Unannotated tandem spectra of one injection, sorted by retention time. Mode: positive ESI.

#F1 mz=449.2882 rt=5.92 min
199.0566/62
199.0987/91
219.0604/69
237.9756/71
250.8663/71
251.1281/66
252.1036/66
256.0917/66
270.9660/67
276.2567/86
277.0048/67
333.9195/78
373.3429/60
376.1440/97
383.1515/60
386.1849/62
387.1690/86
405.1476/100
405.1732/79
419.1685/62
431.2635/76
446.3265/66

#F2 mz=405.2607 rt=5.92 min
124.1201/51
133.0634/100
191.1008/46
199.0987/39
209.0956/41
216.8566/41
222.8830/47
258.9824/45
284.1459/57
299.3582/49
301.1378/43
321.2040/36
321.8714/45
326.2570/38
327.7435/37
331.3530/43
341.2296/38
343.2142/38
344.8940/39
351.1057/45
359.2453/37
366.0031/37

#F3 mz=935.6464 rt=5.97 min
146.9756/15
150.1902/14
271.7130/13
274.1496/14
296.6913/11
321.0929/13
321.1424/26
384.6876/15
391.8765/15
404.1779/13
417.7590/12
418.6504/14
419.1803/64
420.1694/18
421.2280/100
422.2412/19
424.9250/11
524.8992/11
537.3833/17
539.3940/11
674.3198/11
729.2562/12

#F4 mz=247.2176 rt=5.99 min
56.9846/8
63.0550/10
70.8947/8
72.9268/11
91.0543/100
91.8828/8
91.9973/7
92.0568/16
105.9484/10
106.0646/17
106.9897/9
109.0874/7
116.9297/8
116.9663/8
119.0615/10
133.0587/8
133.0978/11
143.0880/9
150.1002/7
174.9828/8
231.1081/9
245.0556/10

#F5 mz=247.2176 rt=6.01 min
60.0724/7
85.9160/8
91.0536/100
92.0557/8
92.0757/9
100.9767/7
103.0533/9
106.0648/45
121.0308/9
131.0793/8
138.1274/8
142.1635/8
151.0186/9
174.0417/9
199.9986/9
212.9150/9
230.9450/8

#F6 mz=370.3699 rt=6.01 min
56.9351/12
88.0750/22
89.9227/13
94.8658/16
98.1132/15
100.1151/31
109.0397/13
142.1587/100
143.1616/16
172.8778/15
173.7950/16
196.9925/16
202.1805/64
203.1777/20
210.0495/16
212.1490/15
215.1455/24
239.1224/16
241.0530/15
276.0518/17
281.2380/13
303.0510/14

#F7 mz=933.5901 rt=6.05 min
189.9936/13
293.8600/19
294.8981/19
313.1189/18
320.9651/15
371.1425/14
376.3168/17
385.1686/20
409.8806/13
419.1196/16
419.1820/100
421.2218/14
437.1902/16
537.3911/14
539.3856/16
593.1467/18
666.7703/18
689.7692/16
719.7642/22
749.7816/15
779.9674/14
815.5164/14

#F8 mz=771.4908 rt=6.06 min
139.0739/11
170.0966/15
229.1064/13
261.0363/17
302.8221/11
365.1772/13
375.2103/13
399.4745/12
405.1394/14
423.8677/11
435.2363/12
484.1317/16
508.1947/18
524.2881/12
537.4009/22
538.4013/14
541.0786/12
609.8112/11
619.6710/12
685.3538/16
759.6454/12
771.4910/100

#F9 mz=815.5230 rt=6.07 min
131.0711/39
259.1054/28
259.1520/30
274.1500/35
300.0645/35
301.1722/37
419.2254/48
503.8383/28
537.3967/100
538.3864/53
539.3950/46
541.0555/29
541.0925/30
547.4540/38
551.3027/33
568.2921/34
678.9700/39
729.3763/28
743.4075/46
749.3945/28
801.2556/33
813.5167/30

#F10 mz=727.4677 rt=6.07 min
143.0285/62
155.9624/80
167.9463/76
170.9257/100
183.0944/76
216.9327/65
226.9124/64
243.1152/60
259.1072/62
266.9478/60
271.1461/69
287.1382/73
332.1315/65
360.7860/64
375.1910/71
472.0768/62
539.4363/91
601.3328/60
641.3511/80
643.3280/60
670.7231/75
676.5295/62

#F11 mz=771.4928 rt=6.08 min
132.9924/9
164.9806/9
199.1019/12
200.1051/9
214.0756/10
243.1198/9
258.9283/10
259.8162/9
288.9274/9
371.1546/9
387.9986/13
407.8328/12
420.2334/11
479.2140/12
485.2061/12
528.0841/10
537.3926/15
568.4555/9
620.7726/12
689.0335/10
761.3979/9
771.4833/100

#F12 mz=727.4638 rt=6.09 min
111.0652/7
113.0562/7
156.9585/7
199.1017/7
292.2318/6
298.9800/8
308.7499/7
332.1765/6
347.1715/8
357.1214/6
391.2067/6
466.3006/6
505.0284/7
509.1249/7
569.7850/6
605.2156/6
621.3728/6
643.3527/7
700.8705/6
712.3463/6
725.4850/6
727.4576/100

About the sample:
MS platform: maXis
Preparation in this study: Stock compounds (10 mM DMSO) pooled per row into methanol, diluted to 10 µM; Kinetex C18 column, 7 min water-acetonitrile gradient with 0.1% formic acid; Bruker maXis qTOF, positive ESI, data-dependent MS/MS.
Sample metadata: dose: 10 µM; extract: methanol; run type: standard
Dataset: NIH Pharmacologically Active Library
